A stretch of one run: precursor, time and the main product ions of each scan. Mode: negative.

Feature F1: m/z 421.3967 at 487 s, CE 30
185.0220   999
110.9849   413
167.0112   121
152.9956   94
253.2176   74

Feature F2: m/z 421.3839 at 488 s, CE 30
185.0220   999
110.9849   426
167.0114   123
152.9957   87
253.2176   85

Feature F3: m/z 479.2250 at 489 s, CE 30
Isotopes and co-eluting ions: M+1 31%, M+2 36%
253.2173   999
311.2919   731
185.0204   712
152.9962   592
447.2569   339

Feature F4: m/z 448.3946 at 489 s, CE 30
280.2365   999
279.2332   229
167.0116   65
110.9849   33
280.3346   24
280.3506   23

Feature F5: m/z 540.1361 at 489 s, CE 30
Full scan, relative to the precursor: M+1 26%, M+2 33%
193.9070   999
504.1609   822
249.9348   634
177.9129   543
251.9500   490
219.9264   204

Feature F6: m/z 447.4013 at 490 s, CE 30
279.2332   999
167.0109   55
185.0217   21
110.9852   21

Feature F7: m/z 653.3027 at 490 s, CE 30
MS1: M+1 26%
653.3029   999
447.1342   78
285.1264   69

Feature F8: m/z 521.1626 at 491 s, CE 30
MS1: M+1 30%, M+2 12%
164.9047   999
193.9077   947
194.9151   501
250.9410   435
178.9204   252
521.1606   190
100.9324   168
163.8968   163
178.8852   150
236.9274   137
116.9284   120
180.8982   118
266.9394   116
206.9141   115

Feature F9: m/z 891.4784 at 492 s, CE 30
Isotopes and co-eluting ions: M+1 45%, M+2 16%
447.2516   999
421.2364   683
891.4785   527
279.2326   402
185.0223   198
253.2170   169
421.7264   36
616.7679   27
315.2077   23

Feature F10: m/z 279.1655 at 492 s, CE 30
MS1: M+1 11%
202.3813   999

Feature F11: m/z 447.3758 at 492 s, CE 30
279.2333   999
167.0113   60
279.3489   24
110.9850   20

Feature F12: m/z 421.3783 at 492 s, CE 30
185.0221   999
110.9849   446
167.0112   138
152.9955   97
253.2177   85

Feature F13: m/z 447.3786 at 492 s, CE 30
279.2333   999
167.0112   65
110.9852   24

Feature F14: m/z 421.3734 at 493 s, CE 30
185.0218   999
110.9849   418
167.0116   138
253.2176   92
152.9955   86

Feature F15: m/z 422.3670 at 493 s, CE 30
185.0220   999
110.9852   427
186.0252   260
167.0107   123
152.9953   88
254.2192   76
168.0137   26
253.2185   22
185.0913   22
153.9976   20

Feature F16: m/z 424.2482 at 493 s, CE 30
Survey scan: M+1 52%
256.2356   999
110.9839   866
187.0239   778

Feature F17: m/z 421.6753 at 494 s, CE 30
185.0222   999
110.9851   478
167.0112   142
186.0244   81
152.9954   74
253.2151   50

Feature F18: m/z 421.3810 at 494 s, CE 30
185.0220   999
110.9849   448
167.0113   139
253.2176   109
152.9954   92

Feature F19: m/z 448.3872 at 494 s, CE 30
280.2367   999
279.2334   215
167.0116   63
110.9850   33
280.3278   22

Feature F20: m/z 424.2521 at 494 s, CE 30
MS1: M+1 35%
256.2359   999
255.2337   391
187.0248   141
167.0110   113
112.9880   104
185.0232   97

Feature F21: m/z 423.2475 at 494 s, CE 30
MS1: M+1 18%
255.2330   999
185.0222   101
187.0266   89
186.0253   35
110.9851   33
167.0117   21

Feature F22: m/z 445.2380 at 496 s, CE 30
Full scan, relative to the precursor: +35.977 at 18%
277.2173   999

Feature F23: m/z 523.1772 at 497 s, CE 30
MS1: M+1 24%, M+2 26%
178.8832   999
210.9109   935
523.1827   750
164.9041   627
249.9334   462
193.9080   450
195.9069   450
194.9169   420
265.9288   397
168.9237   336

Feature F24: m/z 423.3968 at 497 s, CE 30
255.2331   999
185.0220   24

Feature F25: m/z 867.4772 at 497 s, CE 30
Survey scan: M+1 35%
423.2529   999
421.2380   955
255.2314   837
867.4804   708
185.0224   416
253.2174   157

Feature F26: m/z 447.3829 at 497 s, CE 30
279.2332   999
167.0115   58
279.3373   26
110.9848   22
185.0222   22

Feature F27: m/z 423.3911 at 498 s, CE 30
255.2331   999

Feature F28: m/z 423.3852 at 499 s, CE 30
255.2330   999

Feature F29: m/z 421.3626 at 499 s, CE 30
185.0219   999
110.9850   419
167.0115   161
152.9954   90
253.2179   87
185.0928   21

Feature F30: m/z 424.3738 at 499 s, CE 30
256.2366   999
255.2333   251

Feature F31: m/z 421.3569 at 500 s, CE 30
185.0224   999
110.9849   477
167.0111   173
253.2171   105
152.9952   104

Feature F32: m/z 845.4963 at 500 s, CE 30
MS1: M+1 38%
423.2524   999
421.2351   842
255.2329   679
185.0229   436
253.2177   194

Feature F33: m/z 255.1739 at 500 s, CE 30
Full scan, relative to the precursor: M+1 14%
199.5351   999
122.1555   729

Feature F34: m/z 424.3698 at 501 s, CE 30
256.2365   999
255.2330   257

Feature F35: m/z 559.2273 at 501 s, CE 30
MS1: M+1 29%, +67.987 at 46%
255.2331   999
423.2522   230
255.1850   34

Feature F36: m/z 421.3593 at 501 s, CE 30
185.0224   999
110.9849   493
167.0112   165
152.9950   113
253.2186   106
185.0928   28
185.8293   24

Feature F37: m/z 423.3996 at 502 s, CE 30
255.2331   999

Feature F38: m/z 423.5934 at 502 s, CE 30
255.2330   999

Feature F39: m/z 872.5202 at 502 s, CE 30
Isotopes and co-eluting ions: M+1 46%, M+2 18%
130.9441   999
100.9329   441
424.2554   293
423.2511   225

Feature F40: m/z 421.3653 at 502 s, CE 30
185.0219   999
110.9847   427
167.0121   176
253.2182   144
152.9954   115

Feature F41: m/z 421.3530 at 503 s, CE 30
185.0222   999
110.9848   477
167.0114   165
253.2172   109
152.9958   94
185.8289   28
185.0939   22

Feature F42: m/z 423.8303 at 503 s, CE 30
256.2365   999
255.2331   240

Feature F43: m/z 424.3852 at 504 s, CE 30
256.2365   999
255.2330   241

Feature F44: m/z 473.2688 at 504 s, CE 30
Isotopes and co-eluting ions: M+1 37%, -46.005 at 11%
305.2497   999
141.3491   31

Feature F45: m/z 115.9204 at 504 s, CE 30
105.8585   999

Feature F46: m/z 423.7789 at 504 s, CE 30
256.2367   999
255.2327   317

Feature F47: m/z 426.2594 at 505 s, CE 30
256.2372   999
258.2409   537
257.2394   327
255.2337   144

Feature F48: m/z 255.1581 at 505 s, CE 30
208.1959   999

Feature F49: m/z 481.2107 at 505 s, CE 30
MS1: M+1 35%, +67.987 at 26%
255.2327   999
245.0391   71

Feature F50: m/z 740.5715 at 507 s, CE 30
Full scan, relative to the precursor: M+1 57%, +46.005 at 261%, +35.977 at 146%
740.5726   999
560.5087   955
578.5135   888
279.2365   504
253.2537   256

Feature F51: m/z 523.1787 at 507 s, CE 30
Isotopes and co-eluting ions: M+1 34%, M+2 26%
178.8842   999
193.9078   835
164.9051   714
523.1770   651
194.9160   362
252.9218   350
249.9349   338
210.9104   302
266.9395   294
311.1685   268
267.9406   263

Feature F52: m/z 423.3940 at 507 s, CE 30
255.2331   999

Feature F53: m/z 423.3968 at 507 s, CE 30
255.2330   999

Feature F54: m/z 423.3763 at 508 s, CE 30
255.2331   999

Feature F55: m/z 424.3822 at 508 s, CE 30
256.2366   999
255.2332   246
256.3228   21

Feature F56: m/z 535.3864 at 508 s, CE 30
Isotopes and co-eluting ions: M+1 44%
255.2332   999

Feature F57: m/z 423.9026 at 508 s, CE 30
256.2365   999
255.2329   251

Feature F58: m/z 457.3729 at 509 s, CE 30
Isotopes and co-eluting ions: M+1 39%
385.3149   999
457.3735   390
313.2579   110
367.3038   107
295.2489   91

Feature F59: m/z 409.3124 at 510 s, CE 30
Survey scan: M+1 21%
409.3112   999

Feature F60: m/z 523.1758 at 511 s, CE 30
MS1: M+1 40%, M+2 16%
164.9049   999
193.9079   980
178.8842   577
194.9160   570
523.1818   415
487.6537   344
196.8954   306
414.0217   135

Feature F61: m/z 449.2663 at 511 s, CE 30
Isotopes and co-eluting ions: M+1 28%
281.2487   999

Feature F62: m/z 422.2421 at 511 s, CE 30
185.0235   999
110.9852   611

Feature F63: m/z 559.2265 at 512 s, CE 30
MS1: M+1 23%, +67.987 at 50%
255.2330   999
423.2530   439
523.8330   33

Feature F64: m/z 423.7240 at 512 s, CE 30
255.2335   999
256.2367   691
167.0126   29
185.0208   20

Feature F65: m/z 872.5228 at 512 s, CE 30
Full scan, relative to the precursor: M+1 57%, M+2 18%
130.9439   999
100.9334   339
131.1931   28

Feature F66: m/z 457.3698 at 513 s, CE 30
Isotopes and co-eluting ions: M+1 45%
385.3151   999
457.3707   340
313.2564   248

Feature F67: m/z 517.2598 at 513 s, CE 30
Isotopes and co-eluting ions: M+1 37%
281.2487   999
159.0856   145

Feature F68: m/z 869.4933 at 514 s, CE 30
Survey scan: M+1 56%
423.2526   999
255.2349   464
869.4963   387
116.9321   64

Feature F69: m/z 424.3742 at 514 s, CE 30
256.2367   999
255.2332   278
167.0116   33

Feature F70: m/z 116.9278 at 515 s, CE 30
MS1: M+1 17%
100.9253   999

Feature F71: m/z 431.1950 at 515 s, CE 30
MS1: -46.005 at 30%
102.9333   999
289.1474   803
337.1695   662
287.1331   546

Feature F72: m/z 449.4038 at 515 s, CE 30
281.2489   999
185.0219   27
281.3505   25

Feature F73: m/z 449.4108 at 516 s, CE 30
281.2488   999
281.3512   54
185.0215   20

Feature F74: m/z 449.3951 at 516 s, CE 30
281.2488   999
281.3484   27

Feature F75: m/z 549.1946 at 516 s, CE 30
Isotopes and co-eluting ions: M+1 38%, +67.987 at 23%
210.9101   999
255.2337   923
193.9075   691

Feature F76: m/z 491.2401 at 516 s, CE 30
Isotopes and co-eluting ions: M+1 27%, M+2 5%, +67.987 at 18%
255.2331   999
167.0116   67
255.3218   28

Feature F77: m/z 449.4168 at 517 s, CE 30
281.2488   999
281.3503   24

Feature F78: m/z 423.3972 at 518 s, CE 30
255.2331   999
167.0109   50
110.9844   21

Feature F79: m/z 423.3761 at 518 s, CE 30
255.2332   999
167.0114   54
110.9854   21

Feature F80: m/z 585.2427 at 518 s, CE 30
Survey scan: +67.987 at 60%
281.2486   999
449.2691   317
545.8030   49

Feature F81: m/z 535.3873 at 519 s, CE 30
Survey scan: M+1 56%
489.3873   999
193.7360   419

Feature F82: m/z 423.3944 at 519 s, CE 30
255.2332   999
167.0111   47
110.9853   23

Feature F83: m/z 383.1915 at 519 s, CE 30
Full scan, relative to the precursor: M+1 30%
116.9281   999

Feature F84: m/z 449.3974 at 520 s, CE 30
281.2489   999
281.3487   21

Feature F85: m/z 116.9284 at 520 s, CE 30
100.9245   999

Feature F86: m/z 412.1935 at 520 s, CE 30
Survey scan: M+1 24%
283.2649   999

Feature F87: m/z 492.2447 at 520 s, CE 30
256.2361   999
255.2337   300

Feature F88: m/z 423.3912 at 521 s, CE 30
255.2330   999
167.0111   63
110.9850   24

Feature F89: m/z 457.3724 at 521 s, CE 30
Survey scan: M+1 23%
385.3152   999
457.3735   443
313.2591   116
331.2681   105
295.1398   80

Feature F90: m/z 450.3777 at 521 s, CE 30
282.2523   999
281.2488   256

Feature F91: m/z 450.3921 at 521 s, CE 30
282.2522   999
281.2491   247
282.3486   30

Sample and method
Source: Ipomoea batatas
MS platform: Shimadzu LCMS-9030
Study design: Leaf metabolite profiles of four sweet potato cultivars grown in a randomized block trial in South Africa were compared by untargeted LC-MS. The aim was to find biochemical differences between cultivars.
This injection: extract: 80% methanol; strain: Blesbok; method: reversed-phase C18, negative mode, Shimadzu LCMS-9030 qTOF; material: leaves
Title: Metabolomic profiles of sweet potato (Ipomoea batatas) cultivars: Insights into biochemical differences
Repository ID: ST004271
